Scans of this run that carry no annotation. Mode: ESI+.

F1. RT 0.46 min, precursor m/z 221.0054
79.0212(41)
90.9766(43)
101.0029(18)
142.9915(22)
158.9535(27)
159.0062(157)
160.9513(159)
161.0020(772)
184.0173(23)
202.9933(19)
205.9818(154)
221.0053(1000)

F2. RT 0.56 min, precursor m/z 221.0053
79.0211(31)
90.9763(64)
145.9783(20)
150.9510(20)
159.0063(232)
160.9511(120)
161.0020(803)
184.0186(24)
198.0181(28)
202.9950(34)
205.9818(143)
221.0054(1000)

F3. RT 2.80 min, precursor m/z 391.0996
149.0231(1000)
167.0333(128)
227.0525(54)
391.0993(822)

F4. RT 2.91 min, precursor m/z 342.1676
144.0806(99)
145.0839(94)
198.1119(38)
199.1151(29)
209.0959(17)
219.0803(15)
235.0752(15)
237.0905(60)
265.0856(397)
279.1008(16)
282.0882(91)
284.1047(24)
297.1117(555)
299.1276(68)
311.1267(13)
342.1664(1000)

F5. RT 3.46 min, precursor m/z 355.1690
134.0964(23)
144.0806(1000)
162.0912(31)
194.1179(23)
203.0528(21)
212.1279(421)
224.1279(80)
355.1714(996)

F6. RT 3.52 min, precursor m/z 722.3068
144.0806(228)
212.1278(141)
224.1280(32)
307.0590(26)
355.2012(1000)
368.1123(69)

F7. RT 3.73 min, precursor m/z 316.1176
88.9745(20)
123.0439(48)
125.0598(32)
187.0751(70)
190.0491(77)
190.0642(134)
201.0918(29)
215.0700(36)
229.0854(29)
247.0955(27)
256.0966(77)
288.1251(24)
293.1015(1000)
298.1086(23)
316.1181(285)

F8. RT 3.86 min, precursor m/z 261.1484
79.0543(76)
81.0699(146)
91.0541(118)
93.0699(156)
95.0490(96)
105.0698(167)
107.0490(138)
109.0647(315)
117.0697(139)
119.0854(483)
121.0647(100)
129.0696(125)
131.0853(325)
135.0801(675)
136.0880(100)
141.0694(116)
142.0778(90)
143.0854(542)
145.1011(194)
147.0804(190)
155.0854(239)
157.1013(200)
159.0803(155)
161.0963(97)
167.0338(122)
168.0931(284)
173.0956(127)
173.1324(353)
178.9455(104)
183.1166(1000)
201.1270(934)
211.1112(261)
229.1219(585)
243.1378(101)
243.2104(75)
261.1503(624)

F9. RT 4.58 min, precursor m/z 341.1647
137.0595(129)
175.0750(34)
187.0751(79)
189.0905(26)
217.0859(28)
239.0700(28)
240.1128(53)
263.1060(36)
268.1071(44)
270.0882(92)
271.0959(79)
279.1002(22)
282.1233(35)
283.0961(23)
291.1011(123)
296.1388(1000)
311.1274(25)
323.1273(85)
324.1338(618)
341.1636(90)

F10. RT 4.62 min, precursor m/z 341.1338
133.0283(72)
137.0595(1000)
157.0644(52)
165.0542(62)
174.0674(57)
175.0753(207)
177.0545(70)
179.0697(52)
187.0751(558)
189.0905(197)
211.0740(131)
217.0857(245)
231.0795(138)
239.0697(219)
240.0773(98)
248.0823(119)
251.1064(48)
255.0653(141)
256.0724(83)
259.0743(97)
261.0906(51)
263.1067(339)
269.0813(50)
270.0883(679)
271.0961(617)
276.0771(132)
277.0857(61)
279.1011(151)
283.0961(179)
291.1011(902)
296.1039(105)
296.1384(935)
308.1036(127)
311.1275(124)
323.1275(582)
324.1337(556)

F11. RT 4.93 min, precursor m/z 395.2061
85.0286(95)
97.0280(102)
103.0389(871)
107.0489(92)
145.0285(84)
153.0544(85)
163.0389(252)
169.0494(917)
177.0547(638)
179.0342(104)
179.0704(108)
193.0495(579)
193.0857(176)
205.0497(1000)
219.0649(182)
229.0506(116)
233.0437(88)
235.0585(94)
245.1550(132)
247.0597(576)
263.1642(147)
265.0706(221)
281.1761(277)
289.1787(120)
293.1765(85)
295.1544(84)
303.1961(127)
305.1743(470)
317.1744(296)
331.1897(367)
335.1852(399)
347.1838(137)
359.1843(598)
365.1956(154)
377.1978(318)
395.2029(552)

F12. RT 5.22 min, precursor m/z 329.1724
153.0178(64)
229.0488(38)
241.0498(121)
269.0431(115)
286.0470(204)
297.0382(58)
301.0699(391)
329.1719(1000)

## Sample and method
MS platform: Q Exactive
Preparation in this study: NIH natural product mixture, reversed-phase LC-MS/MS on Q Exactive in data-dependent mode, positive mode, with post-column infusion of salt solution or water; triplicate injections.
Material: NIH natural product standard mixture
Treatment: post-column water (control)
Study: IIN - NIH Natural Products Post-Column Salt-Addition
